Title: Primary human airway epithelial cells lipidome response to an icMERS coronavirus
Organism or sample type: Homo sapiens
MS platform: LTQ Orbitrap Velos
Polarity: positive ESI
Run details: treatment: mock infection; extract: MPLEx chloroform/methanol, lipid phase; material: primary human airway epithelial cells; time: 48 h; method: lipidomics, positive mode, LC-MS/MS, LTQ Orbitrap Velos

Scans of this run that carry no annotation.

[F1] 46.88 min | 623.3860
399.1352 (8), 455.1971 (59), 511.2602 (100), 567.3224 (25), 623.3892 (2)

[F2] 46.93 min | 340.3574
102.0507 (12), 236.1715 (9), 261.2520 (4), 262.1267 (6), 268.3010 (5), 280.2856 (20), 282.1823 (5), 283.3069 (100), 284.2578 (8), 298.2614 (9), 308.3334 (7), 322.3288 (49), 323.2985 (19), 325.3804 (3)

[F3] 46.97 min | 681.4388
363.2656 (13), 475.4045 (16), 546.9794 (30), 549.4488 (13), 557.7243 (13), 594.7682 (14), 596.5133 (29), 603.5688 (13), 621.3864 (54), 623.4355 (42), 662.8579 (20), 663.5775 (100), 664.4989 (43), 673.4389 (17)

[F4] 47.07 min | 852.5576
286.9514 (100), 667.6251 (9), 691.6940 (15), 754.7775 (18), 764.4282 (10), 765.5736 (73), 767.6628 (17), 792.6055 (21), 793.6079 (48), 794.7136 (9), 808.0599 (12), 808.7520 (11), 834.6582 (38), 835.7468 (16)

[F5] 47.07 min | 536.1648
149.0446 (54), 167.0550 (16), 221.0840 (11), 223.0630 (8), 225.0427 (5), 239.0943 (6), 281.0506 (51), 299.0612 (100), 326.9649 (5), 341.0172 (7), 344.9759 (24), 355.0690 (3), 359.0277 (14), 415.0358 (38)

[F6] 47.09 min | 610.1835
149.0445 (14), 167.0550 (6), 221.0839 (23), 225.0425 (3), 239.0945 (16), 266.9975 (3), 281.0504 (10), 285.0090 (26), 299.0611 (22), 344.9759 (4), 355.0694 (100), 400.9839 (11), 415.0356 (10), 418.9944 (7)

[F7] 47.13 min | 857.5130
203.0278 (1), 264.9859 (2), 282.9705 (100), 575.5372 (43), 576.1957 (2), 597.5439 (57), 603.3163 (1), 615.5649 (8), 770.6475 (4), 772.6360 (2), 839.6519 (2)

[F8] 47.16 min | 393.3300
151.0298 (6), 239.1805 (8), 249.1924 (10), 253.1790 (9), 263.2108 (5), 267.1977 (9), 281.1753 (13), 291.3443 (7), 295.2375 (10), 309.2184 (13), 323.2776 (9), 347.3947 (9), 357.3515 (11), 375.3513 (100)

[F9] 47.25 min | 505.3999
118.0476 (100), 119.0342 (28), 280.9477 (8), 283.0966 (6), 393.3376 (9), 417.2143 (6), 431.4399 (7), 445.3112 (19), 447.3524 (9), 449.3261 (6), 469.4499 (12), 487.3983 (86), 488.2686 (15), 496.9653 (21)

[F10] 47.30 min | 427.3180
185.1381 (20), 217.2035 (12), 269.1485 (100), 297.3111 (7), 307.2380 (11), 315.3087 (45), 339.2298 (18), 342.0566 (6), 367.2455 (11), 368.4499 (76), 369.4465 (56), 371.3985 (10), 409.3097 (57), 410.3791 (17)

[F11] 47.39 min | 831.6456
183.9992 (9), 264.9890 (2), 282.9600 (100), 283.9346 (3), 355.1194 (6), 549.5238 (31), 571.5184 (32), 589.4957 (3), 646.7521 (4), 711.5234 (2), 745.6144 (6), 772.6461 (3), 813.6525 (14), 814.6823 (3)

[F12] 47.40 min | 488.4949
102.0912 (5), 102.1276 (100), 104.9079 (3), 149.0596 (10), 233.9579 (3), 282.9181 (3), 300.2974 (3), 327.2528 (6), 337.4000 (3), 360.9099 (3), 387.3736 (80), 470.3709 (4), 471.3773 (7)

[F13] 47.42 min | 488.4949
102.0659 (3), 327.2009 (3), 387.3635 (100), 388.0526 (5), 432.3829 (1), 470.3999 (3), 471.3561 (2)

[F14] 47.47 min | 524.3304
117.0870 (10), 167.0374 (17), 195.1075 (7), 207.0228 (11), 221.0921 (35), 268.2871 (15), 311.2534 (12), 325.2657 (7), 429.2623 (78), 464.3804 (10), 489.5306 (14), 505.6823 (30), 506.6556 (100), 507.5110 (46)

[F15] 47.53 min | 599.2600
225.1837 (37), 311.2281 (15), 313.3660 (13), 339.3052 (32), 340.0829 (23), 454.5370 (6), 539.4013 (7), 541.5435 (7), 543.4100 (11), 562.4493 (6), 563.5462 (5), 580.6048 (19), 581.6953 (73), 582.3388 (100)

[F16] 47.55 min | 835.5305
146.9815 (12), 184.0728 (4), 457.2072 (4), 463.2213 (5), 464.2213 (6), 465.2346 (3), 475.2117 (4), 479.1861 (6), 497.2049 (4), 650.5881 (3), 652.5994 (49), 747.4887 (7), 748.4933 (100), 776.5931 (16)

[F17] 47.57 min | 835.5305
475.3365 (7), 479.2635 (14), 481.2063 (7), 497.2667 (25), 652.7267 (6), 697.7272 (6), 747.7683 (13), 748.6870 (100), 750.4615 (7), 775.7908 (11), 776.7437 (89), 777.7642 (6), 817.6058 (29), 818.6251 (5)

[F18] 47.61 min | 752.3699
227.2868 (13), 363.3797 (19), 390.3688 (52), 569.5865 (22), 628.7537 (24), 654.6311 (39), 667.5212 (13), 691.5900 (13), 692.6432 (28), 693.5406 (100), 708.2482 (13), 709.6816 (38), 734.5669 (89), 735.5701 (34)

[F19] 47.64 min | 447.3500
101.9422 (3), 111.0372 (4), 130.9077 (3), 132.1373 (8), 134.9514 (3), 149.0229 (100), 150.0981 (3), 167.0329 (6), 285.7065 (3), 387.3700 (11), 388.3783 (15), 389.3809 (84), 399.7482 (3)

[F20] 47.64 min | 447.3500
83.0983 (6), 85.0458 (25), 99.0767 (16), 141.0859 (76), 149.1308 (7), 167.0888 (4), 289.0877 (54), 290.2428 (2), 307.1682 (100), 307.9858 (4), 388.4361 (21), 389.4507 (90), 390.2932 (4), 429.4298 (5)

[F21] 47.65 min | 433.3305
85.0784 (37), 141.0593 (54), 149.0119 (33), 211.0596 (4), 275.1030 (98), 289.1250 (100), 293.1813 (21), 307.2791 (19), 320.9398 (16), 322.8978 (16), 375.3392 (4), 377.3966 (4), 415.4277 (29), 416.3015 (6)

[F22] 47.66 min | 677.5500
104.1070 (1), 124.9997 (6), 184.0732 (100), 185.0768 (28), 186.0775 (13)

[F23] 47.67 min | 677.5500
184.0094 (100), 185.0060 (35), 186.0275 (15), 617.4257 (2), 619.4694 (2), 621.4716 (3), 659.5596 (25), 660.5142 (3)

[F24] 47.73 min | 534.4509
250.2056 (5), 278.2426 (19), 365.0035 (8), 408.3501 (6), 414.2451 (23), 462.3965 (6), 474.4157 (11), 475.5454 (5), 478.4691 (9), 492.4803 (8), 498.5699 (7), 499.5190 (14), 516.4368 (100), 517.4446 (50)

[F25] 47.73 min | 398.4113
128.0707 (5), 147.0709 (3), 164.9468 (4), 281.2562 (3), 282.3137 (3), 292.7519 (4), 298.3108 (9), 300.1176 (4), 338.3773 (4), 352.3123 (5), 352.3570 (8), 368.3879 (25), 373.0625 (3), 380.3900 (100)

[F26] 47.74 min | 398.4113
199.0942 (8), 299.1964 (53), 309.3306 (3), 311.3675 (2), 325.3838 (4), 338.3575 (6), 342.4100 (3), 350.7318 (2), 352.3975 (21), 353.3170 (3), 368.4320 (9), 370.4537 (5), 380.4346 (100), 381.3832 (33)

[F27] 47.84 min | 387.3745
95.0761 (5), 97.1011 (9), 105.0631 (15), 109.0718 (4), 111.1407 (5), 123.1067 (6), 125.1600 (2), 137.1201 (5), 151.1625 (3), 193.2148 (2), 249.2516 (12), 267.2660 (100), 268.1061 (2), 369.4052 (5)

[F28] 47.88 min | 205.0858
109.1284 (16), 118.9469 (5), 123.1583 (3), 144.1127 (10), 149.0551 (100), 163.0599 (7), 164.0259 (23), 177.1076 (25), 187.1695 (8), 188.1503 (10), 199.0328 (3)

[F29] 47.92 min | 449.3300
123.1347 (10), 141.0692 (38), 142.1092 (32), 183.1173 (8), 290.2276 (23), 291.2041 (28), 307.2807 (10), 308.1819 (35), 309.2838 (49), 329.2077 (39), 391.4464 (25), 413.4579 (9), 431.4518 (100), 433.2438 (7)

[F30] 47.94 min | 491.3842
123.1537 (5), 380.2774 (5), 385.3136 (5), 403.3259 (7), 417.4368 (5), 431.5176 (14), 433.5056 (10), 435.1021 (8), 445.3389 (8), 455.4994 (9), 473.4514 (100), 474.4191 (12), 482.8243 (8), 483.4801 (5)

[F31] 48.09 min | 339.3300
135.0656 (5), 149.1372 (4), 199.1372 (6), 213.2541 (5), 227.1739 (9), 241.2090 (6), 247.2429 (9), 255.2313 (9), 265.2349 (16), 269.2511 (5), 283.2951 (7), 303.2875 (16), 321.3158 (100), 322.2670 (7)

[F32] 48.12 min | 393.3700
95.0855 (72), 97.1011 (47), 109.1011 (98), 111.1168 (44), 113.0596 (24), 123.1166 (92), 137.1323 (100), 151.1479 (50), 165.1270 (23), 165.1636 (36), 179.1428 (20), 179.1790 (31), 183.1376 (57), 375.3613 (39)

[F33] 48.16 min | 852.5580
287.0038 (17), 667.6635 (18), 697.8082 (10), 737.5869 (32), 759.2094 (11), 765.5448 (49), 767.8286 (11), 792.8055 (19), 793.6512 (100), 794.7405 (19), 817.5293 (13), 820.6680 (16), 834.4623 (42), 852.5708 (41)

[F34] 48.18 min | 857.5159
264.9937 (2), 282.9919 (100), 283.8964 (2), 479.3582 (5), 501.2116 (8), 575.5458 (42), 597.5297 (83), 598.4792 (2), 615.6115 (5), 672.7449 (2), 770.5151 (5), 783.7135 (2), 839.4207 (3), 840.4662 (2)

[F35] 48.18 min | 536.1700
149.0446 (52), 167.0551 (17), 221.0841 (9), 223.0632 (10), 225.0424 (4), 239.0944 (7), 281.0507 (57), 299.0612 (100), 326.9651 (4), 341.0172 (7), 344.9760 (23), 355.0694 (3), 359.0278 (15), 415.0358 (39)

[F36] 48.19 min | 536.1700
281.0212 (25), 299.0639 (1), 503.1134 (38), 517.5080 (4), 519.1119 (100)

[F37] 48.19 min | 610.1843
149.0446 (42), 167.0550 (13), 221.0839 (49), 225.0424 (7), 239.0945 (34), 266.9984 (9), 281.0506 (25), 285.0091 (93), 299.0612 (48), 344.9759 (14), 355.0694 (100), 400.9840 (23), 415.0364 (8), 418.9944 (18)

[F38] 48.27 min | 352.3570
170.0996 (49), 184.1295 (45), 198.1062 (48), 212.1648 (50), 226.1512 (69), 240.2366 (66), 254.2394 (89), 268.2377 (77), 282.2072 (100), 296.2689 (68), 303.2624 (87), 321.3513 (88), 334.2396 (72), 335.2611 (34)

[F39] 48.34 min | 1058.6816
554.7168 (30), 572.6809 (100), 718.1228 (30), 734.6376 (43), 741.2845 (29), 808.7117 (27), 875.8068 (40), 879.7094 (34), 958.6079 (54), 971.6547 (34), 973.5861 (51), 999.7365 (44), 1012.9667 (31), 1041.8228 (28)

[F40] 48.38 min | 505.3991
217.2610 (6), 247.2004 (8), 252.1059 (7), 283.2264 (6), 319.3641 (7), 359.2980 (6), 407.3927 (8), 431.3860 (10), 445.3487 (6), 449.3488 (6), 487.4583 (100), 488.2768 (26), 496.9666 (15), 505.4063 (15)

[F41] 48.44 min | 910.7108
430.1422 (23), 575.6554 (84), 651.6906 (21), 791.6047 (22), 809.7175 (35), 812.1930 (40), 823.5458 (100), 824.6632 (50), 825.6228 (92), 826.6005 (34), 850.7040 (52), 875.5145 (33), 892.6244 (72), 893.5375 (25)

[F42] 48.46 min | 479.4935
140.0830 (100), 405.3915 (25), 406.4624 (3), 419.3307 (8), 420.2737 (3), 421.4258 (66), 422.3221 (3), 423.3929 (5), 433.4392 (10), 435.3753 (3), 443.4371 (8), 460.7119 (6), 461.4552 (58), 462.4887 (21)

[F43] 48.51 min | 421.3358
95.0854 (1), 97.1012 (1), 109.1012 (1), 111.1167 (1), 123.1169 (1), 137.1323 (1), 151.1477 (1), 155.0103 (1), 273.2339 (11), 385.3588 (40), 403.4041 (7), 421.3357 (100)

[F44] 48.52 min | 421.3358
123.1198 (3), 137.1451 (3), 151.1296 (4), 155.0080 (5), 235.2144 (3), 253.2476 (3), 277.2328 (5), 295.2513 (5), 333.3965 (3), 363.3651 (3), 385.3842 (92), 386.4450 (10), 403.3982 (100), 404.1869 (9)

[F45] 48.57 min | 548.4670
237.1936 (5), 280.1946 (6), 362.4037 (4), 436.3336 (13), 488.5480 (14), 489.3720 (6), 490.4712 (10), 502.7687 (5), 506.5598 (8), 512.5053 (14), 513.3806 (9), 530.5246 (100), 531.5057 (38), 539.7676 (3)

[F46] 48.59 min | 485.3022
105.0334 (37), 109.1009 (39), 123.1157 (23), 149.0594 (85), 212.2371 (81), 218.1173 (76), 219.1389 (30), 240.2665 (33), 268.3008 (31), 312.3228 (24), 373.1338 (20), 438.4561 (26), 466.4985 (100), 485.2995 (71)

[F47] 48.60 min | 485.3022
219.1864 (8), 229.1227 (8), 237.1367 (7), 353.2238 (8), 354.4380 (9), 387.2603 (8), 397.2741 (7), 425.2800 (64), 427.3788 (30), 448.6974 (9), 466.5512 (100), 467.4324 (83), 468.4155 (38), 475.8750 (9)

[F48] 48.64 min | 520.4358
264.2222 (6), 280.2175 (3), 282.2966 (7), 371.0411 (5), 435.1244 (4), 447.4533 (10), 460.2341 (8), 462.4074 (5), 474.3828 (5), 484.4574 (10), 485.2723 (6), 488.5127 (4), 502.4829 (100), 503.3349 (71)

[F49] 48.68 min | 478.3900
140.1165 (22), 393.3302 (8), 418.5002 (8), 419.3891 (10), 420.4031 (14), 422.4448 (9), 433.4569 (19), 442.3882 (7), 443.2561 (10), 447.4297 (10), 450.4988 (6), 459.5406 (20), 460.4428 (100), 461.4018 (65)

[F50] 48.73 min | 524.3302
167.0677 (5), 207.1249 (6), 221.1769 (16), 311.2372 (6), 351.2479 (8), 429.2810 (43), 464.3625 (8), 465.3228 (5), 466.3976 (7), 488.4717 (6), 489.4263 (8), 505.7858 (11), 506.6595 (100), 507.4657 (40)

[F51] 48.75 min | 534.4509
283.0792 (10), 344.2390 (11), 403.3345 (10), 472.1556 (11), 474.4157 (23), 475.5111 (12), 476.4349 (9), 496.2465 (10), 498.5234 (12), 502.5298 (13), 505.6001 (9), 506.5044 (13), 516.4815 (100), 517.4095 (23)

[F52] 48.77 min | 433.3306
99.1159 (14), 127.1173 (57), 141.0486 (54), 149.0043 (41), 275.0887 (100), 289.1276 (88), 293.1667 (18), 307.1401 (21), 318.9612 (7), 320.9448 (41), 322.9576 (29), 375.3809 (15), 415.3745 (63), 416.2996 (14)

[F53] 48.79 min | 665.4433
535.4924 (9), 541.5920 (37), 580.4164 (9), 605.5004 (21), 607.5137 (89), 608.7044 (10), 609.5411 (54), 621.3997 (10), 622.6605 (7), 630.6327 (28), 646.6786 (16), 647.5727 (100), 648.5422 (31), 650.5332 (9)

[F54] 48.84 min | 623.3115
137.0756 (2), 267.2391 (48), 268.1122 (2), 322.0336 (31), 371.0658 (6), 563.4465 (3), 567.3615 (8), 603.7746 (1), 604.7814 (8), 606.1954 (100)

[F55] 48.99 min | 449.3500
85.0906 (25), 99.1066 (26), 141.0678 (86), 142.1016 (57), 143.0394 (15), 289.2522 (37), 290.2268 (100), 291.1334 (82), 307.2646 (10), 308.2003 (28), 309.2616 (39), 391.4086 (14), 413.5019 (6), 431.4127 (49)

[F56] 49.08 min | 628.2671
314.3263 (100), 315.3016 (21), 339.2298 (1), 341.3150 (2), 372.4188 (2), 415.3001 (5), 416.4531 (1), 543.1873 (4), 571.8650 (2), 572.5446 (2), 593.5326 (2), 609.5023 (3), 610.5075 (14), 611.5527 (16)

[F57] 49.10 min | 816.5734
183.9506 (16), 461.2450 (10), 463.2534 (7), 481.3219 (1), 631.6256 (100), 718.7388 (3), 729.6281 (2), 731.7098 (2), 742.6760 (2), 756.5857 (3), 758.9034 (2), 781.7823 (1), 798.6344 (6), 799.6978 (13)

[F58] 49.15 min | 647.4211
479.2345 (9), 535.2966 (57), 591.3593 (86), 647.4223 (100)

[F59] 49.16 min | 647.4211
479.2957 (1), 535.3892 (10), 591.4523 (100), 592.4494 (2), 629.6040 (2)

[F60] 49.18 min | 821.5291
339.3623 (4), 361.2777 (3), 363.3351 (3), 385.2913 (8), 457.2567 (17), 459.2467 (59), 460.0916 (2), 465.2827 (1), 483.2830 (100), 484.2329 (4), 485.3288 (17), 803.5605 (12)
